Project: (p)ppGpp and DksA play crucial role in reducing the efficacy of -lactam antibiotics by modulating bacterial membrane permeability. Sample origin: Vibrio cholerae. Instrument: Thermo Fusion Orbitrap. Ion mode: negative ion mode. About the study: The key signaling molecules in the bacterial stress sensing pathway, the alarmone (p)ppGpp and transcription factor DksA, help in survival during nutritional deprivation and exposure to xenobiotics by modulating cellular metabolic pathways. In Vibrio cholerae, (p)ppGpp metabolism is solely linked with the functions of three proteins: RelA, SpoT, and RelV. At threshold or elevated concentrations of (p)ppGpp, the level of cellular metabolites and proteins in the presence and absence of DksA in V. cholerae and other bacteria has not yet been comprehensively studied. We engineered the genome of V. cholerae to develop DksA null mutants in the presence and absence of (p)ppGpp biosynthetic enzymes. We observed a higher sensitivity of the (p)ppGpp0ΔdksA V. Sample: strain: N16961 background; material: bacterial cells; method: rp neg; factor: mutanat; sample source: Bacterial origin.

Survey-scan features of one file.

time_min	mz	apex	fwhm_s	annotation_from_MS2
10.22	850.4832	9.0e4	30
10.31	265.1481	3.3e7	9
10.31	333.1354	4.7e5	9
10.31	270.2073	1.0e5	5
10.31	350.1255	1.0e5	9
10.31	401.1228	5.9e4	9
10.31	553.2851	4.5e4	5	C24H50NaO8S2-
10.31	980.6642	3.8e4	9
10.39	424.2470	2.3e5	5
10.39	250.1450	2.0e5	5
10.39	309.1531	2.0e5	19	C17H25O3S-
10.42	297.1532	1.6e7	10	C16H25O3S-
10.42	365.1404	3.3e5	12	C17H26NaO5S-
10.42	433.1279	4.2e4	12
10.45	276.1607	3.9e5	5
10.45	704.4876	6.6e4	28
10.51	243.1967	1.5e5	5
10.51	267.1968	9.3e4	9
10.54	450.2628	1.8e6	7
10.54	297.2436	1.1e5	7
10.54	518.2502	1.0e5	5
10.54	473.2827	1.0e5	14
10.54	455.2417	6.5e4	7
10.57	745.5026	9.6e5	60	PG 34:2, C40H75O10P [M-H]-
10.57	719.4871	9.5e5	26	PG 32:1, C38H73O10P [M-H]-
10.57	747.5189	2.0e5	35	PG 34:1, C40H77O10P [M-H]-
10.57	773.5341	8.9e4	35	PG 36:2, C42H79O10P [M-H]-
10.57	483.2729	5.1e4	21
10.57	785.4590	4.0e4	18
10.60	309.1745	4.6e6	9
10.60	717.4713	8.8e5	37	PG 32:2, C38H71O10P [M-H]-
10.60	691.4558	2.6e5	37	PG 30:1, C36H69O10P [M-H]-
10.60	716.5227	2.1e5	14
10.60	377.1616	1.0e5	9
10.63	279.1637	7.0e4	11	C13H27O4S-
10.66	269.2124	1.6e6	5
10.66	321.1741	8.0e4	9
10.69	323.1686	2.0e5	20	C18H27O3S-
10.69	311.0999	4.6e4	9
10.72	379.1561	5.0e5	12	C18H28NaO5S-
